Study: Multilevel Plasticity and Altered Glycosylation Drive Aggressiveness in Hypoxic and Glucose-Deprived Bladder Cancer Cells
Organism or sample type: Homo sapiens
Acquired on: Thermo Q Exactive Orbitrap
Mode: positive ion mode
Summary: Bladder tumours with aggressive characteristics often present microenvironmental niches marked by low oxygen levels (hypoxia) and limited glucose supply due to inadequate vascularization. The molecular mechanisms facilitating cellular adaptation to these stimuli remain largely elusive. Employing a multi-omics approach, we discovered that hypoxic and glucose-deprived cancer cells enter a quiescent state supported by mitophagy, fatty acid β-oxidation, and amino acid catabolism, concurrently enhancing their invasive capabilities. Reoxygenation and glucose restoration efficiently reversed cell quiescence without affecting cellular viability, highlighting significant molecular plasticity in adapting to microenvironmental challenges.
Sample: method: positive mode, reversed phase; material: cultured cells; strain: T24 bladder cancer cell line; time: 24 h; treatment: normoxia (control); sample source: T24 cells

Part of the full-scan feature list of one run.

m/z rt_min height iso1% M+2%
110.0604 14.47 4.7e4 - -
89.0603 14.49 4.3e4 - -
164.1071 14.51 4.8e4 - -
640.5345 14.54 5.2e4 - -
174.1199 14.54 4.0e4 - -
596.5090 14.56 4.8e4 - -
453.4282 14.56 4.3e4 - -
547.4514 14.56 4.0e4 - -
125.0598 14.58 4.9e4 - -
177.1023 14.58 4.3e4 - -
135.9805 14.60 2.6e5 - -
124.0760 14.60 4.3e4 - -
525.4122 14.60 4.0e4 - -
161.1323 14.60 4.0e4 - -
136.0651 14.63 2.8e5 - -
745.5918 14.63 4.7e4 - -
109.0845 14.65 5.2e4 - -
470.3782 14.65 5.1e4 - -
121.0651 14.65 5.1e4 - -
137.0595 14.65 4.3e4 - -
137.1069 14.65 4.2e4 - -
190.1223 14.65 3.7e4 - -
794.6010 14.67 5.1e4 - -
139.0746 14.67 4.9e4 - -
171.1380 14.67 4.9e4 - -
90.0919 14.67 4.0e4 - -
130.1985 14.67 4.0e4 - -
531.4415 14.67 3.8e4 - -
568.5114 14.69 2.7e5 - -
533.5287 14.69 5.7e4 - -
174.0913 14.69 5.0e4 - -
575.4261 14.69 4.8e4 - -
130.1194 14.69 3.9e4 - -
519.5129 14.72 1.7e5 - -
136.0345 14.72 1.1e5 - -
86.0970 14.72 5.1e4 - -
174.1356 14.72 4.5e4 - -
521.5282 14.72 4.3e4 - -
583.4896 14.74 1.8e5 - -
559.4522 14.74 5.4e4 - -
592.4596 14.74 4.1e4 - -
550.5536 14.74 3.8e4 - -
834.2372 14.76 6.3e4 - -
555.5148 14.76 5.2e4 - -
148.1120 14.76 5.1e4 - -
431.3516 14.76 5.0e4 - -
619.4877 14.76 4.5e4 - -
172.1154 14.76 4.2e4 - -
538.1620 14.76 3.8e4 - -
136.0101 14.78 1.6e5 - -
621.5031 14.78 4.7e4 - -
186.2216 14.78 4.5e4 - -
508.5171 14.81 5.7e4 - -
585.4683 14.81 5.0e4 - -
135.0134 14.81 4.7e4 - -
504.4852 14.81 4.6e4 - -
578.4433 14.81 4.5e4 - -
558.5253 14.83 1.2e5 - -
728.5187 14.83 6.8e4 - -
501.4115 14.83 5.5e4 - -
680.5112 14.83 4.7e4 - -
136.0043 14.85 2.4e5 - -
136.0019 14.87 6.7e4 - -
565.4823 14.87 5.1e4 - -
521.5281 14.90 5.4e4 - -
149.9882 14.90 4.1e4 - -
716.5567 14.92 4.8e4 - -
663.4526 14.94 6.0e4 - -
204.1020 14.94 5.6e4 - -
291.2528 14.94 4.7e4 - -
124.0760 14.94 4.1e4 - -
560.4940 14.96 1.5e5 - -
573.5047 14.96 7.7e4 - -
750.5390 14.96 4.6e4 - -
525.4871 14.96 4.4e4 - -
89.0603 14.96 3.8e4 - -
571.4899 14.99 2.7e5 - -
134.0635 14.99 1.9e5 - -
130.1227 14.99 8.5e4 - -
619.4877 14.99 4.0e4 - -
477.4287 14.99 3.9e4 - -
621.5035 14.99 3.8e4 - -
524.4942 15.01 3.0e5 - -
136.0318 15.01 6.8e4 - -
150.0858 15.01 4.3e4 - -
371.3154 15.01 3.8e4 - -
156.1383 15.03 6.0e4 - -
174.0910 15.03 5.7e4 - -
105.0703 15.05 5.3e4 - -
586.4662 15.05 3.7e4 - -
570.4774 15.08 1.9e5 - -
594.4762 15.08 7.1e4 - -
504.4853 15.08 4.5e4 - -
136.0048 15.10 2.6e5 - -
136.0396 15.10 1.5e5 - -
525.5052 15.10 8.9e4 - -
206.0996 15.10 4.5e4 - -
244.1906 15.10 4.4e4 - -
511.4509 15.10 4.2e4 - -
499.4510 15.10 3.8e4 - -
426.4092 15.12 5.2e4 - -
632.5415 15.12 4.9e4 - -
592.4598 15.12 4.4e4 - -
486.4095 15.12 4.4e4 - -
748.5237 15.12 4.4e4 - -
617.4727 15.12 4.3e4 - -
1049.9076 15.12 3.5e4 - -
133.0861 15.14 7.6e4 - -
159.1572 15.17 4.6e4 - -
766.5347 15.17 4.2e4 - -
616.5105 15.19 6.0e4 - -
126.0914 15.19 5.7e4 - -
110.0604 15.19 4.7e4 - -
534.4591 15.19 4.6e4 - -
214.1260 15.19 3.9e4 - -
136.0376 15.21 2.6e5 - -
136.0090 15.21 6.7e4 - -
593.5140 15.21 4.7e4 - -
242.2839 15.21 3.9e4 - -
526.4693 15.21 3.7e4 - -
582.5264 15.23 7.8e4 - -
121.1014 15.23 6.1e4 - -
508.5178 15.23 4.6e4 - -
603.4576 15.23 4.5e4 - -
134.0603 15.23 4.4e4 - -
628.5096 15.23 4.3e4 - -
135.9783 15.26 3.2e5 - -
596.4907 15.26 5.2e4 - -
130.0434 15.26 5.2e4 - -
111.1172 15.26 4.4e4 - -
86.0970 15.26 3.9e4 - -
560.5379 15.26 3.7e4 - -
682.5751 15.28 1.7e5 59 -
134.0967 15.28 8.1e4 - -
85.0847 15.28 6.2e4 - -
171.1380 15.28 4.9e4 - -
834.2361 15.28 4.5e4 - -
154.1227 15.28 3.9e4 - -
745.5907 15.28 3.7e4 - -
153.1274 15.32 4.4e4 - -
572.5388 15.32 4.3e4 - -
614.4967 15.32 4.1e4 - -
571.4533 15.32 3.7e4 - -
136.0025 15.35 1.0e5 - -
216.1746 15.35 4.3e4 - -
862.6214 15.37 2.8e5 44 -
572.4924 15.37 9.7e4 - -
484.4872 15.37 4.5e4 - -
619.4879 15.37 4.5e4 - -
565.4820 15.37 4.3e4 - -
456.3622 15.37 4.2e4 - -
479.4441 15.37 4.0e4 - -
481.4601 15.37 3.9e4 - -
108.0448 15.39 7.7e4 - -
127.1119 15.39 6.5e4 - -
123.0807 15.39 5.0e4 - -
143.1065 15.39 4.7e4 - -
137.1324 15.39 4.4e4 - -
314.1465 15.39 4.3e4 - -
523.4506 15.39 4.1e4 - -
149.0598 15.39 4.0e4 - -
561.5050 15.42 8.2e4 - -
593.1564 15.42 6.2e4 - -
199.1693 15.42 4.2e4 - -
161.1323 15.42 4.0e4 - -
178.0321 15.42 4.0e4 - -
679.4289 15.44 4.9e4 - -
670.4664 15.44 4.0e4 - -
189.1101 15.46 4.6e4 - -
165.1135 15.51 2.2e5 - -
161.1073 15.51 1.8e5 - -
118.0865 15.51 1.3e5 - -
433.8550 15.53 2.4e5 - -
548.8371 15.53 2.3e5 - -
132.0808 15.53 2.3e5 - -
88.1127 15.53 2.0e5 - -
90.0919 15.53 1.9e5 - -
125.0824 15.53 1.7e5 - -
154.0587 15.53 1.5e5 - -
502.8398 15.53 1.1e5 - -
344.2276 15.53 1.1e5 - -
169.0458 15.53 1.1e5 - -
385.7536 15.53 7.8e4 - -
137.9984 15.55 3.3e5 - -
171.0056 15.55 2.9e5 - -
185.0233 15.55 2.7e5 - -
186.9810 15.55 2.5e5 - -
400.8400 15.55 2.4e5 - -
96.9724 15.55 2.2e5 - -
434.8519 15.55 2.1e5 - -
229.8929 15.55 2.1e5 - -
373.8791 15.55 2.0e5 - -
428.8348 15.55 1.9e5 - -
140.9957 15.55 1.9e5 - -
401.8739 15.55 1.8e5 - -
468.8285 15.55 1.7e5 - -
326.9209 15.55 1.7e5 - -
338.8694 15.55 1.7e5 - -
94.5473 15.55 1.5e5 - -
416.8489 15.55 1.4e5 - -
